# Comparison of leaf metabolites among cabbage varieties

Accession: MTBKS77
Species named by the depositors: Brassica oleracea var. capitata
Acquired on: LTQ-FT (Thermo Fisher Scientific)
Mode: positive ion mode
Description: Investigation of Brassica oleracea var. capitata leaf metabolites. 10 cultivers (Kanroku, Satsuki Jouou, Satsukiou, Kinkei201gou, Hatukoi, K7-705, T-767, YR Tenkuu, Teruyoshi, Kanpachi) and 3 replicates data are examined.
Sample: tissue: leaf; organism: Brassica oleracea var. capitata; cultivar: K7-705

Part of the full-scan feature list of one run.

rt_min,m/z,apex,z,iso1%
35.82,657.265,1.0e4,-,-
35.85,730.538,1.7e4,1,63
35.85,1118.763,1.5e4,1,80
35.85,315.093,1.5e4,-,-
35.85,811.440,7.8e3,-,-
35.88,470.357,4.3e4,-,-
35.88,704.522,2.6e4,-,-
35.88,851.548,2.2e4,-,-
35.88,843.454,1.9e4,1,57
35.88,1101.766,7.0e3,-,-
35.92,495.114,1.7e4,-,-
35.95,338.341,3.8e4,-,-
35.99,515.321,4.1e4,-,-
35.99,677.345,3.5e4,-,-
35.99,497.311,2.8e4,-,-
35.99,309.997,1.8e4,-,-
35.99,714.514,1.2e4,-,-
35.99,1104.704,1.2e4,-,-
35.99,1134.745,9.5e3,-,-
35.99,376.287,9.4e3,-,-
36.02,699.356,1.9e4,-,-
36.02,1147.757,1.2e4,-,-
36.02,810.454,1.1e4,-,-
36.02,198.185,1.0e4,-,-
36.02,1125.609,6.8e3,-,-
36.05,381.035,3.6e4,-,-
36.05,493.117,1.6e4,-,-
36.05,469.339,1.1e4,-,-
36.05,850.526,1.0e4,-,-
36.05,819.416,9.7e3,-,-
36.09,338.341,4.9e4,-,-
36.09,249.206,2.3e4,-,-
36.09,540.927,1.1e4,-,-
36.09,1102.618,8.8e3,-,-
36.09,685.466,7.6e3,-,-
36.09,758.569,7.4e3,-,-
36.12,728.522,2.6e4,-,-
36.12,267.236,1.3e4,-,-
36.12,699.495,1.3e4,-,-
36.12,710.472,8.4e3,-,-
36.12,726.376,8.4e3,-,-
36.12,726.390,7.3e3,-,-
36.15,382.029,2.8e4,-,-
36.15,712.489,1.2e4,-,-
36.15,609.237,8.1e3,-,-
36.19,381.035,3.3e4,-,-
36.19,728.367,1.3e4,-,-
36.22,376.042,5.1e4,1,18
36.22,308.000,2.0e4,-,-
36.22,709.447,8.2e3,-,-
36.22,389.111,7.9e3,-,-
36.22,378.018,7.2e3,-,-
36.28,724.491,2.8e4,-,-
36.28,850.497,1.0e4,-,-
36.34,705.525,1.4e4,-,-
36.34,810.938,1.3e4,-,-
36.34,378.048,8.9e3,-,-
36.34,237.187,8.6e3,-,-
36.38,339.345,1.7e4,-,-
36.38,640.286,8.6e3,-,-
36.41,811.904,1.1e4,-,-
36.41,271.187,1.0e4,-,-
36.44,266.231,4.9e4,-,-
36.44,693.448,1.9e4,-,-
36.44,1004.004,1.6e4,-,-
36.44,280.248,1.3e4,-,-
36.44,545.943,1.1e4,-,-
36.44,810.955,7.9e3,-,-
36.47,418.222,5.2e4,-,-
36.47,432.238,3.9e4,-,-
36.47,790.339,2.7e4,1,41
36.47,425.136,2.2e4,-,-
36.47,764.170,1.8e4,-,-
36.47,573.487,1.7e4,-,-
36.47,762.174,1.7e4,-,-
36.47,995.391,8.5e3,-,-
36.50,766.205,4.5e4,1,54
36.50,1124.603,1.4e4,-,-
36.50,811.268,7.2e3,-,-
36.53,811.309,3.9e4,1,37
36.53,1126.686,1.5e4,-,-
36.53,223.610,1.3e4,-,-
36.55,714.515,1.5e4,-,-
36.55,685.452,1.4e4,-,-
36.58,541.281,2.9e4,-,-
36.58,671.464,1.8e4,-,-
36.58,554.176,1.1e4,-,-
36.60,487.289,2.9e4,-,-
36.60,833.500,1.3e4,-,-
36.63,266.235,1.6e4,-,-
36.66,1085.594,4.8e4,-,-
36.66,253.077,4.2e4,-,-
36.66,253.093,4.0e4,-,-
36.66,862.362,2.9e4,-,-
36.66,253.097,1.9e4,-,-
36.66,811.376,1.7e4,-,-
36.69,1495.728,3.7e4,-,-
36.69,223.613,2.0e4,-,-
36.71,810.399,4.7e4,-,-
36.71,607.264,4.3e4,-,-
36.71,726.325,2.5e4,-,-
36.71,253.073,2.1e4,-,-
36.71,1101.618,2.0e4,-,-
36.74,495.114,2.6e4,-,-
36.74,963.573,1.5e4,-,-
36.74,253.102,1.4e4,-,-
36.77,1123.750,1.4e4,-,-
36.85,391.284,1.3e4,-,-
36.88,551.351,3.4e4,-,-
36.88,249.206,2.2e4,-,-
36.88,1119.768,9.7e3,-,-
36.88,378.017,7.7e3,-,-
36.91,377.047,9.8e3,-,-
36.91,376.021,9.0e3,-,-
36.91,685.495,8.5e3,-,-
36.91,727.330,7.6e3,-,-
36.93,224.185,1.7e4,-,-
36.93,198.185,1.4e4,-,-
36.93,223.609,9.3e3,-,-
36.99,818.914,2.6e4,-,-
36.99,540.592,1.0e4,-,-
36.99,469.339,8.6e3,-,-
37.03,382.029,2.4e4,-,-
37.03,315.093,1.6e4,-,-
37.03,1124.752,1.3e4,-,-
37.06,308.000,2.3e4,-,-
37.06,311.995,7.0e3,-,-
37.09,1124.603,1.9e4,-,-
37.09,716.523,1.2e4,-,-
37.09,710.472,8.3e3,-,-
37.09,540.930,8.2e3,-,-
37.12,609.291,4.6e4,-,-
37.12,339.345,2.6e4,-,-
37.12,551.853,2.3e4,-,-
37.15,608.267,1.5e4,-,-
37.18,381.035,3.6e4,-,-
37.18,609.239,8.0e3,-,-
37.18,381.026,7.1e3,-,-
37.21,476.262,1.1e4,-,-
37.21,378.018,8.9e3,-,-
37.21,343.266,7.9e3,-,-
37.24,811.903,1.5e4,-,-
37.24,235.185,1.2e4,-,-
37.24,711.481,9.7e3,-,-
37.24,469.347,9.0e3,-,-
37.24,551.329,6.9e3,-,-
37.27,339.345,2.9e4,-,-
37.27,249.206,2.7e4,-,-
37.27,380.037,2.0e4,-,-
37.27,710.451,8.1e3,-,-
37.30,382.029,2.6e4,-,-
37.30,546.278,1.5e4,-,-
37.30,267.236,1.1e4,-,-
37.30,559.342,1.0e4,-,-
37.30,1124.722,1.0e4,-,-
37.33,612.288,1.1e4,-,-
37.33,685.467,1.0e4,-,-
37.33,1118.791,9.3e3,-,-
37.36,541.281,2.7e4,-,-
37.36,379.045,1.2e4,-,-
37.36,1119.765,1.1e4,-,-
37.36,580.368,8.3e3,-,-
37.36,376.021,7.9e3,-,-
37.39,541.614,7.8e3,-,-
37.39,712.488,7.2e3,-,-
37.42,339.345,3.7e4,-,-
37.42,308.000,2.4e4,-,-
37.42,1104.706,1.5e4,-,-
37.42,387.180,1.3e4,-,-
37.42,810.956,7.2e3,-,-
37.45,545.943,9.7e3,-,-
37.48,480.157,1.2e4,-,-
37.51,579.365,2.7e4,-,-
37.54,551.351,3.4e4,-,-
37.54,315.093,1.5e4,-,-
37.61,843.453,1.2e4,-,-
37.61,223.608,9.1e3,-,-
37.64,266.233,4.8e4,-,-
37.64,378.018,1.1e4,-,-
37.64,1134.744,1.1e4,-,-
37.64,810.956,7.5e3,-,-
37.67,224.185,1.5e4,-,-
37.67,554.176,1.3e4,-,-
37.67,728.366,1.2e4,-,-
37.71,726.325,1.6e4,-,-
37.71,223.611,1.6e4,-,-
37.71,812.420,1.1e4,-,-
37.71,1101.766,8.9e3,-,-
37.71,235.188,8.0e3,-,-
37.74,1146.753,1.6e4,-,-
37.74,688.488,1.2e4,-,-
37.74,540.593,1.2e4,-,-
37.77,672.468,1.4e4,-,-
37.77,833.540,8.8e3,-,-
37.77,253.088,8.4e3,-,-
37.77,710.451,7.7e3,-,-
37.80,640.286,1.2e4,-,-
37.84,382.029,2.2e4,-,-
37.87,541.281,3.6e4,-,-
37.87,1141.659,1.9e4,-,-
37.87,267.236,1.1e4,-,-
37.91,811.401,2.6e4,-,-
37.91,249.206,2.2e4,-,-
37.91,712.488,1.3e4,-,-
37.91,1119.767,1.3e4,-,-
37.91,726.392,1.1e4,-,-
37.91,565.349,7.5e3,-,-
37.94,540.604,1.4e4,-,-
37.94,709.447,1.1e4,-,-
37.97,1147.756,1.4e4,-,-
37.97,700.499,1.1e4,-,-
38.01,685.466,1.3e4,-,-
38.01,687.465,1.2e4,-,-
38.01,1102.767,7.4e3,-,-
38.04,376.021,1.3e4,-,-
38.04,819.414,1.1e4,-,-
38.04,377.046,1.1e4,-,-
38.07,599.409,2.4e4,-,-
38.07,382.029,2.3e4,-,-
38.07,713.500,1.4e4,-,-
38.07,612.290,1.1e4,-,-
38.11,1118.792,1.0e4,-,-
38.11,480.157,9.7e3,-,-
38.14,696.416,3.4e4,-,-
38.14,679.389,3.2e4,-,-
38.14,249.206,1.9e4,-,-
38.14,612.207,1.9e4,-,-
38.14,610.211,1.3e4,-,-
38.17,810.955,8.3e3,-,-
38.17,811.901,7.6e3,-,-
38.21,223.614,1.1e4,-,-
38.21,378.018,9.5e3,-,-
38.24,345.282,9.0e3,-,-
38.27,379.029,1.5e4,-,-
38.27,834.503,1.5e4,-,-
38.27,833.541,1.0e4,-,-
38.27,812.420,8.7e3,-,-
38.27,540.622,8.5e3,-,-
38.31,308.000,2.4e4,-,-
38.31,745.501,1.4e4,-,-
38.31,315.093,1.4e4,-,-
38.31,609.238,9.2e3,-,-
38.34,382.029,3.1e4,-,-
38.34,249.206,2.4e4,-,-
38.34,599.502,1.2e4,-,-
38.34,834.406,9.7e3,-,-
38.37,716.523,1.4e4,-,-
38.37,1124.721,1.0e4,-,-
38.41,541.280,2.3e4,-,-
38.41,810.954,1.1e4,-,-
38.41,379.044,1.1e4,-,-
38.41,1120.652,9.5e3,-,-
38.44,339.337,8.9e3,-,-
38.44,689.503,8.9e3,-,-
38.44,611.264,8.2e3,-,-
38.44,540.927,7.5e3,-,-
38.47,1102.620,1.2e4,-,-
38.47,376.022,1.1e4,-,-
38.47,711.513,7.6e3,-,-
38.51,463.130,1.3e4,-,-
38.51,378.018,1.3e4,-,-
38.51,810.454,1.1e4,-,-
38.51,711.463,1.1e4,-,-
38.54,380.038,2.1e4,-,-
38.54,235.185,8.6e3,-,-
38.58,541.281,2.6e4,-,-
38.58,541.614,1.2e4,-,-
38.58,694.452,1.1e4,-,-
38.61,657.265,9.3e3,-,-
38.64,223.610,1.1e4,-,-
38.64,709.496,1.0e4,-,-
38.64,704.492,6.8e3,-,-
38.67,711.473,1.2e4,-,-
38.67,223.606,7.0e3,-,-
38.71,1133.742,2.3e4,-,-
38.71,713.479,8.9e3,-,-
38.71,377.050,7.3e3,-,-
38.71,378.048,7.1e3,-,-
38.74,266.232,5.3e4,-,-
38.74,308.000,2.9e4,-,-
38.74,731.541,1.6e4,-,-
38.74,747.518,1.5e4,-,-
38.74,376.022,1.4e4,-,-
38.74,1146.754,1.3e4,-,-
38.74,726.378,1.1e4,-,-
38.77,696.468,9.5e3,-,-
38.81,712.487,1.4e4,-,-
38.81,725.495,1.3e4,-,-
38.81,850.497,9.7e3,-,-
38.84,702.523,7.0e3,-,-
38.88,478.292,3.1e4,-,-
38.88,810.455,9.2e3,-,-
38.91,308.000,2.5e4,-,-
38.91,309.997,1.9e4,-,-
38.91,834.476,1.6e4,-,-
38.91,1124.603,1.5e4,-,-
38.91,239.212,1.3e4,-,-
38.91,449.266,1.1e4,-,-
38.91,702.473,9.7e3,-,-
38.91,377.046,8.5e3,-,-
38.91,726.536,7.3e3,-,-
38.91,811.903,7.2e3,-,-
38.94,608.267,1.7e4,-,-
38.98,266.232,4.5e4,-,-
39.01,714.515,2.4e4,-,-
39.01,249.206,2.1e4,-,-
39.04,381.035,3.5e4,-,-
39.04,376.287,1.4e4,-,-
39.08,380.022,2.1e4,-,-
39.08,379.044,1.7e4,-,-
39.08,315.093,1.2e4,-,-
39.08,688.489,8.4e3,-,-
39.11,541.281,4.3e4,-,-
39.11,836.539,8.9e3,-,-
39.14,309.997,2.4e4,-,-
39.18,579.365,1.0e4,-,-
39.21,818.413,2.4e4,-,-
39.21,389.111,1.2e4,-,-
39.21,672.468,1.2e4,-,-
39.21,810.453,8.6e3,-,-
39.21,685.507,7.5e3,-,-
39.25,705.526,2.5e4,-,-
39.25,726.325,1.3e4,-,-
39.25,1147.753,1.1e4,-,-
39.25,758.497,7.5e3,-,-
39.28,710.471,1.1e4,-,-
39.28,713.478,8.1e3,-,-
39.28,551.330,7.0e3,-,-
39.31,610.306,8.9e3,-,-
39.34,381.035,3.7e4,-,-
39.34,711.465,1.3e4,-,-
39.34,759.574,1.0e4,-,-
39.34,359.261,8.8e3,-,-
39.34,728.509,7.7e3,-,-
39.38,701.438,1.2e4,-,-
39.38,707.431,1.1e4,-,-
39.38,1102.623,1.1e4,-,-
39.41,810.938,1.6e4,-,-
39.41,546.278,1.5e4,-,-
39.41,1119.766,1.2e4,-,-
39.41,628.194,1.0e4,-,-
39.41,1124.754,9.3e3,-,-
39.41,609.238,8.6e3,-,-
39.41,810.955,7.6e3,-,-
39.44,612.208,1.9e4,-,-
39.44,315.093,1.4e4,-,-
39.44,376.058,7.0e3,-,-
39.48,266.232,4.4e4,1,20
39.48,382.029,2.9e4,-,-
39.48,308.000,2.3e4,-,-
39.48,391.284,1.2e4,-,-
39.48,687.526,8.0e3,-,-
39.51,381.035,3.7e4,1,20
39.51,327.271,1.6e4,-,-
39.51,685.466,1.5e4,-,-
39.51,1134.746,1.3e4,-,-
39.51,811.903,1.2e4,-,-
39.51,852.562,1.1e4,-,-
39.51,709.509,8.4e3,-,-
39.55,249.206,1.8e4,-,-
39.55,345.281,9.3e3,-,-
39.58,812.417,1.2e4,-,-
39.58,725.511,9.9e3,-,-
39.58,762.528,7.6e3,-,-
39.61,685.496,1.5e4,-,-
39.61,379.046,1.3e4,-,-
39.61,709.496,8.6e3,-,-
39.65,714.502,8.0e3,-,-
39.68,266.232,4.8e4,-,-
39.68,1121.730,2.3e4,-,-
39.68,672.417,2.0e4,-,-
39.68,599.503,1.4e4,-,-
39.68,224.185,1.2e4,-,-
39.68,759.571,9.0e3,-,-
39.68,726.390,7.6e3,-,-
39.71,315.092,1.2e4,-,-
39.71,1120.655,9.0e3,-,-
39.71,758.495,7.1e3,-,-
39.75,253.086,3.3e4,-,-
39.75,835.521,2.2e4,-,-
39.78,338.334,4.4e4,1,27
39.78,381.035,3.5e4,-,-
39.78,309.997,2.0e4,-,-
39.78,249.206,1.9e4,-,-
39.78,685.466,1.5e4,-,-
39.78,712.488,1.3e4,-,-
39.81,608.267,1.7e4,-,-
39.81,702.476,1.0e4,-,-
39.81,223.605,8.6e3,-,-
39.85,551.853,2.3e4,-,-
39.85,711.483,1.3e4,-,-
39.85,342.732,9.4e3,-,-
39.88,381.035,4.0e4,-,-
39.88,575.503,2.5e4,-,-
39.88,598.492,8.0e3,-,-
39.92,376.022,2.0e4,-,-
39.92,198.185,8.9e3,-,-
39.95,308.000,2.6e4,-,-
39.95,835.536,1.9e4,1,73
39.95,249.206,1.7e4,-,-
